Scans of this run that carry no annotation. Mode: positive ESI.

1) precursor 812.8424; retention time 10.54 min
150.123 (38)
158.960 (26)
226.953 (100)
242.921 (27)
294.946 (19)
327.180 (18)
362.933 (30)
404.922 (31)
430.911 (30)
469.918 (24)
472.904 (43)
494.552 (18)
605.913 (22)
608.875 (42)

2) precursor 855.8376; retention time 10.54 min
158.966 (30)
226.953 (100)
294.936 (28)
362.925 (35)
366.206 (25)
378.894 (30)
430.911 (40)
446.894 (38)
447.900 (45)
449.098 (21)
498.896 (22)
514.019 (24)
515.877 (30)
650.893 (24)

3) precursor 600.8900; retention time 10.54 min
158.961 (31)
200.951 (18)
211.756 (12)
226.950 (100)
283.150 (10)
294.933 (17)
362.926 (28)
430.916 (23)
438.891 (10)
447.892 (12)
460.010 (12)
498.893 (14)
535.163 (11)
569.361 (14)

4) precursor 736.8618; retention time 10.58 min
158.968 (13)
226.951 (100)
227.965 (12)
294.942 (18)
362.927 (37)
430.908 (31)
447.901 (12)
494.566 (18)
495.563 (18)
498.903 (27)
535.320 (12)
566.891 (43)
634.884 (27)
702.856 (18)

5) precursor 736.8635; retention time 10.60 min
158.964 (23)
226.950 (100)
362.923 (31)
381.286 (18)
430.910 (53)
431.919 (17)
464.926 (19)
494.560 (16)
498.897 (40)
532.878 (24)
547.730 (18)
566.897 (21)
634.883 (40)
702.857 (49)

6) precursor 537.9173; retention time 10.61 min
129.988 (38)
158.966 (22)
197.977 (13)
200.952 (100)
226.950 (20)
230.928 (14)
239.091 (15)
242.916 (14)
243.938 (16)
265.966 (27)
316.192 (15)
336.944 (15)
427.799 (16)
497.272 (15)

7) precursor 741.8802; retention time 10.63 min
200.953 (42)
216.917 (17)
226.952 (100)
242.935 (19)
257.978 (17)
263.134 (18)
265.958 (33)
294.939 (17)
336.926 (47)
378.906 (18)
379.914 (27)
498.893 (18)
507.948 (24)
638.837 (19)

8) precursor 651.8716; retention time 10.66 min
107.965 (18)
123.119 (18)
158.963 (27)
177.091 (14)
200.954 (28)
226.951 (100)
242.928 (16)
243.937 (20)
310.920 (18)
362.922 (16)
448.236 (14)
488.867 (14)
643.414 (18)
649.475 (16)

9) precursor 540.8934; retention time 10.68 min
90.973 (10)
129.988 (15)
158.962 (26)
162.949 (10)
197.114 (10)
200.951 (100)
226.947 (26)
233.034 (11)
243.944 (10)
261.146 (11)
265.962 (17)
268.951 (23)
321.015 (14)
522.143 (10)

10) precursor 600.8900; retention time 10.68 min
158.966 (21)
220.177 (11)
226.952 (100)
265.959 (8)
268.935 (9)
294.934 (14)
331.128 (11)
362.924 (27)
430.913 (53)
432.926 (9)
437.177 (9)
498.905 (25)
558.494 (12)
598.923 (12)

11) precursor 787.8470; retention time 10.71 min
123.114 (19)
146.987 (33)
200.949 (16)
226.948 (100)
242.919 (16)
294.937 (30)
310.915 (17)
362.929 (25)
378.903 (21)
379.926 (33)
430.922 (19)
447.087 (18)
462.334 (23)
473.904 (26)

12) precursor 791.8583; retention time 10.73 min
158.965 (18)
226.950 (100)
265.967 (23)
302.147 (18)
304.973 (21)
336.928 (29)
362.924 (44)
378.904 (20)
412.216 (19)
430.913 (22)
431.922 (18)
456.971 (20)
469.934 (19)
608.887 (18)

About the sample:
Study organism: Scleractinia
Mass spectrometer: maXis
Study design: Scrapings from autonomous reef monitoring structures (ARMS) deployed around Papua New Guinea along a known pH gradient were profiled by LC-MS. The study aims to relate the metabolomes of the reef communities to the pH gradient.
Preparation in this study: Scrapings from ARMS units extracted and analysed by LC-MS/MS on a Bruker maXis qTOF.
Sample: material: ARMS unit scrapings; method: maXis qTOF LC-MS; setting: coral reef with pH gradient, Papua New Guinea
Title: Papua New Guinea pH gradient ARMS
